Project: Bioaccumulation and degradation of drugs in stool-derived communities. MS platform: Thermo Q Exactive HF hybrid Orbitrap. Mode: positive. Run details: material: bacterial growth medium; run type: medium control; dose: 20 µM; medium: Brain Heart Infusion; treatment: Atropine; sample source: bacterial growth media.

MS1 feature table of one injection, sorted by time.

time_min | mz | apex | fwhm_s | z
1.01 | 182.081 | 2.0e6 | 7 | -
1.01 | 85.040 | 1.2e6 | 7 | -
1.01 | 244.152 | 1.2e6 | 9 | -
1.01 | 163.087 | 8.2e5 | 8 | -
1.01 | 151.042 | 8.0e5 | 4 | -
1.01 | 133.032 | 7.6e5 | 3 | -
1.01 | 79.035 | 7.3e5 | 6 | -
1.01 | 483.243 | 7.2e5 | 4 | -
1.01 | 223.144 | 6.9e5 | 6 | -
1.01 | 384.347 | 6.5e5 | 31 | -
1.01 | 265.001 | 6.3e5 | 3 | -
1.01 | 107.061 | 5.7e5 | 5 | -
1.01 | 449.216 | 5.7e5 | 8 | -
1.01 | 100.040 | 4.8e5 | 4 | -
1.01 | 171.149 | 1.0e6 | 49 | -
1.01 | 249.123 | 9.3e5 | 8 | -
1.01 | 154.159 | 4.8e5 | 11 | -
1.01 | 373.245 | 4.5e5 | 7 | -
1.01 | 573.189 | 4.3e5 | 6 | -
1.01 | 334.187 | 4.1e5 | 4 | -
1.01 | 337.176 | 3.3e5 | 8 | -
1.02 | 86.097 | 3.9e6 | 5 | -
1.02 | 433.242 | 2.5e6 | 8 | -
1.02 | 300.192 | 1.6e6 | 6 | -
1.02 | 205.064 | 1.1e6 | 11 | -
1.02 | 483.293 | 7.2e5 | 6 | 1
1.02 | 291.994 | 6.9e5 | 6 | -
1.02 | 228.124 | 6.2e5 | 14 | -
1.02 | 233.059 | 6.1e5 | 6 | -
1.02 | 60.538 | 5.8e5 | 10 | -
1.02 | 194.165 | 5.4e5 | 9 | -
1.02 | 270.095 | 5.0e5 | 10 | -
1.02 | 205.126 | 4.4e5 | 5 | -
1.02 | 273.017 | 4.2e5 | 6 | -
1.02 | 256.009 | 3.5e5 | 6 | -
1.03 | 169.079 | 2.6e6 | 6 | -
1.03 | 200.092 | 1.2e6 | 9 | -
1.03 | 505.275 | 1.2e6 | 6 | 1
1.03 | 60.537 | 8.2e5 | 9 | -
1.03 | 269.150 | 8.0e5 | 8 | -
1.03 | 144.066 | 7.4e5 | 10 | -
1.03 | 144.102 | 7.3e5 | 12 | -
1.03 | 287.208 | 6.4e5 | 4 | -
1.03 | 268.118 | 6.2e5 | 13 | -
1.03 | 485.276 | 5.4e5 | 7 | -
1.03 | 173.092 | 4.8e5 | 7 | -
1.03 | 369.165 | 3.3e5 | 9 | -
1.03 | 197.129 | 2.7e6 | 11 | -
1.03 | 154.990 | 1.5e6 | 13 | -
1.03 | 371.054 | 5.6e5 | 3 | -
1.03 | 250.967 | 4.2e5 | 7 | -
1.04 | 255.006 | 3.6e6 | 6 | -
1.04 | 398.065 | 1.3e6 | 4 | 1
1.04 | 414.096 | 9.1e5 | 4 | -
1.04 | 174.076 | 5.8e5 | 7 | -
1.04 | 413.112 | 4.9e5 | 4 | -
1.04 | 470.170 | 4.5e5 | 3 | -
1.04 | 455.123 | 4.0e5 | 6 | -
1.04 | 259.002 | 3.4e5 | 4 | -
1.05 | 213.980 | 2.7e6 | 6 | -
1.05 | 129.102 | 2.3e6 | 5 | -
1.05 | 357.038 | 1.6e6 | 4 | -
1.05 | 157.097 | 1.1e6 | 6 | -
1.05 | 378.201 | 7.8e5 | 8 | -
1.05 | 386.065 | 7.7e5 | 4 | -
1.05 | 231.990 | 7.5e5 | 5 | -
1.05 | 434.246 | 5.8e5 | 7 | -
1.05 | 257.007 | 5.1e5 | 6 | -
1.05 | 345.039 | 5.0e5 | 3 | -
1.05 | 164.074 | 4.4e5 | 4 | -
1.05 | 277.085 | 3.6e5 | 7 | -
1.05 | 571.345 | 3.3e5 | 8 | -
1.05 | 356.218 | 3.7e6 | 7 | 1
1.05 | 257.150 | 2.2e6 | 12 | -
1.05 | 352.184 | 1.6e6 | 10 | 1
1.05 | 224.118 | 1.0e6 | 8 | -
1.05 | 216.142 | 6.8e5 | 9 | -
1.06 | 265.191 | 8.9e5 | 6 | -
1.06 | 368.159 | 4.5e5 | 6 | -
1.06 | 263.106 | 4.1e5 | 8 | -
1.06 | 390.202 | 3.7e5 | 8 | -
1.06 | 305.151 | 3.3e5 | 21 | -
1.06 | 277.118 | 1.7e6 | 5 | -
1.06 | 298.116 | 1.2e6 | 8 | 1
1.06 | 228.087 | 7.9e5 | 6 | -
1.06 | 195.113 | 6.6e5 | 9 | -
1.06 | 230.140 | 3.3e5 | 3 | -
1.07 | 197.092 | 3.0e6 | 9 | -
1.07 | 259.108 | 1.2e6 | 7 | -
1.07 | 215.122 | 1.1e6 | 6 | -
1.07 | 217.118 | 7.4e5 | 7 | -
1.07 | 327.155 | 3.7e5 | 33 | -
1.08 | 139.050 | 1.7e6 | 4 | -
1.08 | 184.097 | 1.4e6 | 5 | -
1.08 | 289.176 | 9.9e5 | 9 | -
1.08 | 236.100 | 9.6e5 | 6 | -
1.08 | 212.128 | 8.7e5 | 10 | -
1.08 | 223.108 | 5.6e5 | 8 | -
1.08 | 205.097 | 5.6e5 | 4 | -
1.08 | 144.138 | 5.2e5 | 7 | -
1.08 | 243.113 | 4.7e5 | 8 | -
1.08 | 465.107 | 4.7e5 | 3 | -
1.08 | 92.037 | 4.2e5 | 10 | -
1.08 | 127.087 | 3.3e5 | 13 | -
1.08 | 245.150 | 2.8e6 | 8 | 1
1.08 | 140.071 | 2.3e6 | 16 | -
1.08 | 146.118 | 2.3e6 | 4 | 1
1.08 | 345.166 | 1.0e6 | 7 | -
1.08 | 165.102 | 6.5e5 | 22 | -
1.08 | 188.092 | 6.1e5 | 5 | -
1.08 | 141.085 | 6.1e5 | 6 | -
1.08 | 473.261 | 4.8e5 | 15 | -
1.08 | 241.118 | 4.6e5 | 10 | -
1.09 | 449.237 | 1.7e6 | 9 | 1
1.09 | 249.084 | 1.6e6 | 4 | -
1.09 | 440.214 | 1.4e6 | 4 | 1
1.09 | 128.107 | 9.8e5 | 11 | -
1.09 | 158.129 | 6.5e5 | 6 | -
1.09 | 283.129 | 6.4e5 | 6 | -
1.09 | 240.134 | 6.0e5 | 8 | -
1.09 | 299.160 | 5.4e5 | 8 | -
1.09 | 197.038 | 5.4e5 | 5 | -
1.09 | 522.165 | 5.3e5 | 4 | -
1.09 | 268.073 | 5.0e5 | 6 | -
1.09 | 230.138 | 4.5e5 | 10 | -
1.09 | 199.127 | 4.3e5 | 8 | -
1.09 | 183.076 | 4.2e5 | 4 | -
1.09 | 142.086 | 4.1e5 | 8 | -
1.09 | 217.134 | 3.8e5 | 9 | -
1.09 | 281.022 | 3.6e5 | 3 | -
1.09 | 362.192 | 3.5e5 | 9 | -
1.10 | 322.048 | 3.4e6 | 4 | 1
1.10 | 453.198 | 3.4e6 | 3 | 1
1.10 | 229.064 | 8.7e5 | 6 | -
1.10 | 296.159 | 3.8e5 | 9 | -
1.10 | 359.036 | 3.6e5 | 3 | -
1.10 | 185.071 | 3.5e5 | 7 | -
1.11 | 507.117 | 1.5e6 | 3 | 1
1.11 | 103.131 | 7.2e5 | 28 | -
1.11 | 363.075 | 7.2e5 | 4 | -
1.11 | 198.124 | 3.8e6 | 8 | -
1.11 | 229.133 | 3.2e6 | 15 | -
1.11 | 186.124 | 2.3e6 | 6 | 1
1.11 | 279.083 | 4.2e5 | 9 | -
1.12 | 163.123 | 3.6e6 | 6 | 1
1.12 | 261.090 | 3.2e6 | 5 | 1
1.12 | 274.176 | 8.8e5 | 9 | -
1.12 | 460.180 | 7.7e5 | 4 | -
1.12 | 356.036 | 5.2e5 | 5 | -
1.12 | 472.186 | 5.1e5 | 5 | -
1.12 | 541.105 | 5.1e5 | 4 | -
1.12 | 572.308 | 3.3e5 | 11 | -
1.12 | 487.186 | 3.2e5 | 3 | -
1.13 | 438.198 | 2.6e6 | 4 | 1
1.13 | 196.097 | 3.4e5 | 8 | -
1.13 | 243.148 | 6.4e5 | 5 | -
1.13 | 222.079 | 6.1e5 | 8 | -
1.13 | 509.133 | 4.0e5 | 4 | -
1.13 | 154.050 | 3.3e5 | 15 | -
1.14 | 218.154 | 4.5e5 | 62 | -
1.15 | 234.085 | 3.4e6 | 7 | 1
1.15 | 105.066 | 8.0e5 | 6 | -
1.15 | 84.045 | 7.9e5 | 9 | -
1.15 | 116.107 | 7.6e5 | 6 | -
1.15 | 214.107 | 6.7e5 | 9 | -
1.15 | 176.092 | 1.2e6 | 5 | -
1.15 | 324.064 | 9.1e5 | 6 | -
1.15 | 492.118 | 7.1e5 | 6 | -
1.15 | 212.093 | 7.1e5 | 6 | -
1.15 | 198.087 | 6.5e5 | 6 | -
1.15 | 494.134 | 5.7e5 | 6 | -
1.15 | 648.327 | 4.4e5 | 8 | -
1.16 | 158.081 | 4.4e6 | 4 | 1
1.16 | 526.105 | 6.9e5 | 5 | -
1.17 | 153.066 | 2.3e6 | 4 | 1
1.17 | 233.113 | 1.2e6 | 14 | -
1.17 | 193.058 | 9.9e5 | 4 | -
1.17 | 72.045 | 5.0e5 | 6 | -
1.18 | 247.111 | 3.1e6 | 11 | 1
1.18 | 248.101 | 2.0e6 | 8 | -
1.18 | 152.071 | 1.6e6 | 9 | -
1.18 | 100.040 | 1.5e6 | 6 | -
1.18 | 253.118 | 1.3e6 | 12 | -
1.18 | 423.199 | 9.7e5 | 5 | -
1.18 | 214.134 | 8.7e5 | 10 | -
1.18 | 181.079 | 8.3e5 | 9 | -
1.18 | 232.083 | 6.8e5 | 11 | -
1.18 | 213.100 | 6.6e5 | 7 | -
1.18 | 289.155 | 5.4e5 | 7 | -
1.18 | 136.043 | 4.9e5 | 7 | -
1.18 | 190.097 | 4.7e5 | 9 | -
1.18 | 384.049 | 4.7e5 | 6 | -
1.18 | 404.154 | 4.5e5 | 3 | -
1.18 | 268.081 | 4.4e5 | 7 | -
1.18 | 374.229 | 4.0e5 | 17 | -
1.18 | 382.172 | 3.4e5 | 3 | -
1.18 | 250.059 | 3.2e5 | 6 | -
1.19 | 129.066 | 1.2e6 | 6 | -
1.19 | 213.087 | 9.4e5 | 5 | -
1.19 | 477.118 | 6.7e5 | 4 | 1
1.19 | 275.160 | 6.7e5 | 24 | -
1.19 | 445.181 | 4.5e5 | 4 | -
1.19 | 117.066 | 4.3e5 | 6 | -
1.19 | 227.085 | 3.5e5 | 7 | -
1.19 | 209.129 | 3.4e5 | 10 | -
1.19 | 264.075 | 3.4e5 | 8 | -
1.19 | 553.298 | 3.3e5 | 6 | -
1.20 | 166.098 | 3.6e6 | 16 | -
1.20 | 312.028 | 8.6e5 | 5 | -
1.20 | 307.049 | 7.4e5 | 6 | -
1.20 | 251.176 | 6.8e5 | 13 | -
1.21 | 509.212 | 5.0e5 | 4 | -
1.21 | 267.077 | 3.5e6 | 8 | -
1.21 | 215.118 | 2.0e6 | 8 | 1
1.21 | 260.106 | 1.5e6 | 9 | 1
1.21 | 290.153 | 1.4e6 | 6 | 1
1.21 | 61.273 | 7.2e5 | 8 | -
1.21 | 79.009 | 5.4e5 | 9 | -
1.21 | 371.229 | 4.8e5 | 13 | -
1.21 | 487.230 | 4.8e5 | 5 | -
1.21 | 459.227 | 4.2e5 | 5 | -
1.22 | 263.124 | 1.9e6 | 13 | 1
1.22 | 283.051 | 8.1e5 | 8 | -
1.22 | 61.274 | 5.0e5 | 8 | -
1.22 | 303.148 | 4.8e5 | 6 | -
1.22 | 89.116 | 3.9e5 | 28 | -
1.22 | 197.038 | 3.7e5 | 6 | -
1.23 | 81.017 | 3.5e6 | 3 | -
1.23 | 250.116 | 8.4e5 | 10 | -
1.23 | 258.134 | 8.0e5 | 15 | -
1.23 | 298.116 | 3.8e6 | 11 | -
1.24 | 293.113 | 2.9e6 | 7 | 1
1.24 | 206.056 | 6.5e5 | 6 | -
1.24 | 450.191 | 4.0e5 | 5 | -
1.25 | 79.024 | 1.5e6 | 2 | -
1.25 | 156.113 | 1.0e6 | 9 | -
1.25 | 79.025 | 4.9e5 | 1 | -
1.25 | 278.186 | 4.6e5 | 11 | -
1.25 | 145.061 | 3.8e5 | 5 | -
1.25 | 568.240 | 3.2e5 | 6 | -
1.25 | 156.138 | 4.4e5 | 18 | -
1.25 | 314.171 | 3.2e5 | 9 | -
1.26 | 60.045 | 3.3e6 | 21 | -
1.26 | 139.123 | 1.1e6 | 7 | -
1.26 | 158.154 | 5.8e5 | 57 | -
1.26 | 177.139 | 5.7e5 | 9 | -
1.26 | 281.186 | 4.4e5 | 9 | -
1.26 | 182.093 | 4.4e5 | 6 | -
1.27 | 112.095 | 3.5e5 | 9 | -
1.28 | 573.243 | 3.7e5 | 7 | -
1.28 | 314.090 | 7.6e5 | 9 | 1
1.28 | 376.059 | 4.4e5 | 7 | -
1.28 | 333.202 | 4.0e5 | 5 | -
1.29 | 127.039 | 1.6e6 | 8 | -
1.29 | 222.087 | 7.2e5 | 9 | -
1.29 | 207.124 | 7.0e5 | 22 | -
1.29 | 223.108 | 3.9e5 | 5 | -
1.29 | 235.108 | 3.8e5 | 9 | -
1.30 | 211.108 | 2.1e6 | 11 | -
1.30 | 231.134 | 1.9e6 | 7 | 1
1.30 | 230.102 | 1.8e6 | 33 | -
1.30 | 446.196 | 1.3e6 | 9 | 1
1.30 | 239.139 | 1.0e6 | 7 | 1
1.30 | 271.166 | 7.4e5 | 13 | -
1.30 | 295.111 | 7.2e5 | 9 | -
1.30 | 231.080 | 6.1e5 | 9 | -
1.30 | 299.120 | 5.7e5 | 9 | -
1.30 | 69.033 | 5.2e5 | 9 | -
1.30 | 160.097 | 4.8e5 | 5 | -
1.30 | 150.058 | 4.3e5 | 12 | -
1.30 | 69.034 | 4.1e5 | 7 | -
1.30 | 156.066 | 4.1e5 | 9 | -
1.30 | 321.192 | 4.0e5 | 9 | -
1.30 | 210.124 | 3.9e5 | 10 | -
1.30 | 163.087 | 3.5e5 | 4 | -
1.30 | 439.255 | 3.5e5 | 24 | -
1.30 | 422.204 | 3.3e5 | 3 | -
1.30 | 166.086 | 3.5e6 | 8 | 1
1.30 | 120.081 | 2.5e6 | 7 | -
1.30 | 241.155 | 2.3e6 | 7 | 1
1.30 | 169.058 | 1.9e6 | 5 | -
1.30 | 195.113 | 9.6e5 | 7 | -
1.30 | 311.074 | 7.5e5 | 8 | -
1.30 | 87.064 | 4.8e5 | 5 | -
1.30 | 146.081 | 4.6e5 | 7 | -
1.30 | 293.147 | 3.7e5 | 5 | -
1.30 | 242.022 | 3.6e5 | 4 | -
1.31 | 132.066 | 1.1e6 | 5 | -
1.31 | 323.112 | 4.4e5 | 9 | -
1.32 | 140.053 | 4.6e5 | 6 | -
1.32 | 144.066 | 4.5e5 | 7 | -
1.33 | 181.134 | 1.8e6 | 14 | -
1.33 | 227.011 | 4.3e5 | 5 | -
1.33 | 344.054 | 3.9e5 | 4 | -
1.34 | 201.123 | 1.5e6 | 11 | -
1.34 | 223.144 | 1.4e6 | 12 | -
1.34 | 290.216 | 5.4e5 | 3 | -
1.34 | 216.906 | 3.5e5 | 6 | -
1.34 | 290.269 | 2.3e6 | 2 | -
1.34 | 316.187 | 1.4e6 | 22 | -
1.34 | 224.092 | 8.6e5 | 5 | -
1.36 | 159.092 | 5.7e5 | 9 | -
1.36 | 168.048 | 4.1e5 | 6 | -
1.36 | 167.064 | 3.4e5 | 7 | -
1.36 | 290.086 | 3.5e6 | 7 | -
1.36 | 661.267 | 5.8e5 | 3 | -
1.36 | 659.269 | 4.8e5 | 4 | -
1.37 | 290.144 | 2.2e6 | 2 | -
1.38 | 108.081 | 4.9e5 | 8 | -
1.38 | 197.092 | 9.2e5 | 7 | -
1.38 | 286.176 | 4.5e5 | 21 | -
1.38 | 291.208 | 3.4e5 | 6 | -
1.39 | 201.102 | 1.8e6 | 9 | -
1.39 | 364.185 | 6.0e5 | 13 | -
1.39 | 251.185 | 4.6e5 | 17 | -
1.39 | 232.119 | 4.2e5 | 12 | -
1.39 | 202.180 | 3.8e5 | 7 | -
1.39 | 214.096 | 3.4e5 | 6 | -
1.40 | 397.244 | 1.1e6 | 5 | -
1.40 | 251.103 | 9.1e5 | 7 | -
1.40 | 169.134 | 8.3e5 | 9 | -
1.40 | 290.221 | 6.7e5 | 8 | -
1.40 | 217.107 | 5.3e5 | 6 | -
1.40 | 374.174 | 5.0e5 | 10 | -
1.40 | 180.088 | 3.9e5 | 10 | -
1.41 | 252.109 | 4.2e6 | 7 | 1
1.41 | 161.092 | 2.6e6 | 5 | -
1.41 | 159.085 | 1.7e6 | 7 | -
1.41 | 190.107 | 1.7e6 | 6 | -
1.41 | 322.048 | 1.4e6 | 7 | -
1.41 | 136.062 | 8.9e5 | 10 | -
1.41 | 115.087 | 6.9e5 | 5 | -
1.41 | 338.169 | 5.7e5 | 9 | -
1.41 | 253.191 | 4.8e5 | 12 | -
1.41 | 279.159 | 4.5e5 | 16 | -
1.41 | 263.103 | 3.9e5 | 4 | -
1.41 | 376.186 | 3.8e5 | 10 | -
1.41 | 223.108 | 3.7e5 | 3 | -
1.41 | 125.107 | 8.9e5 | 8 | -
1.41 | 507.118 | 8.2e5 | 3 | -
1.41 | 125.090 | 7.6e5 | 32 | -
1.41 | 257.113 | 6.9e5 | 4 | -
1.41 | 273.159 | 5.5e5 | 6 | -
1.42 | 290.215 | 1.2e6 | 4 | -
1.42 | 193.134 | 1.0e6 | 9 | -
1.42 | 249.085 | 7.0e5 | 5 | -
1.42 | 291.273 | 6.5e5 | 12 | -
1.42 | 291.090 | 5.5e5 | 3 | -
1.42 | 79.009 | 3.6e5 | 12 | -
1.42 | 79.035 | 3.6e5 | 9 | -
1.42 | 142.097 | 5.9e5 | 8 | -
1.42 | 202.123 | 4.9e5 | 25 | -
1.42 | 203.103 | 3.3e5 | 5 | -
1.43 | 290.260 | 2.7e6 | 6 | -
1.43 | 290.210 | 1.9e6 | 4 | -
1.43 | 288.794 | 1.8e6 | 2 | -
1.43 | 291.565 | 1.8e6 | 2 | -
1.43 | 289.168 | 5.1e5 | 7 | -
1.43 | 307.150 | 4.7e5 | 9 | -
1.43 | 214.107 | 4.1e5 | 14 | -
1.43 | 287.175 | 3.3e5 | 5 | -
1.44 | 234.085 | 4.2e6 | 7 | 1
1.44 | 492.118 | 1.0e6 | 4 | -
1.44 | 246.112 | 8.4e5 | 14 | -
1.44 | 250.059 | 5.8e5 | 5 | -
1.44 | 172.097 | 5.7e5 | 14 | -
1.44 | 84.045 | 5.4e5 | 6 | -
1.45 | 118.065 | 1.9e6 | 51 | -
1.45 | 435.221 | 9.1e5 | 12 | -
1.46 | 290.144 | 2.9e6 | 4 | -
1.46 | 89.060 | 7.2e5 | 80 | -
1.46 | 121.065 | 5.4e5 | 8 | -
1.46 | 390.202 | 5.4e5 | 6 | -
1.47 | 290.200 | 4.3e6 | 11 | 1
1.47 | 213.100 | 7.9e5 | 7 | -
1.47 | 291.085 | 7.2e5 | 11 | -
1.47 | 299.032 | 3.2e5 | 5 | -
1.47 | 110.035 | 9.1e5 | 6 | -
1.47 | 97.076 | 3.7e5 | 11 | -
1.48 | 195.076 | 3.8e6 | 9 | -
1.48 | 215.102 | 1.5e6 | 17 | -
1.48 | 316.129 | 1.5e6 | 7 | -
1.48 | 312.028 | 1.1e6 | 6 | -
1.48 | 615.318 | 7.0e5 | 4 | -
1.48 | 285.160 | 4.4e5 | 2 | -
1.48 | 81.045 | 4.2e5 | 3 | -
1.48 | 164.107 | 3.4e5 | 16 | -
1.49 | 128.082 | 2.0e6 | 8 | -
1.49 | 414.240 | 5.7e5 | 13 | -
1.49 | 430.266 | 4.8e5 | 10 | -
1.49 | 218.102 | 2.5e6 | 7 | 1
1.49 | 127.062 | 6.6e5 | 7 | -
1.49 | 128.046 | 3.6e5 | 7 | -
1.50 | 72.794 | 2.8e6 | 12 | -
1.50 | 72.795 | 2.0e6 | 12 | -
1.50 | 291.194 | 1.6e6 | 3 | -
1.50 | 225.160 | 1.3e6 | 11 | -
1.50 | 91.055 | 6.3e5 | 4 | -
1.50 | 534.263 | 5.3e5 | 3 | -
1.50 | 121.065 | 4.2e5 | 3 | -
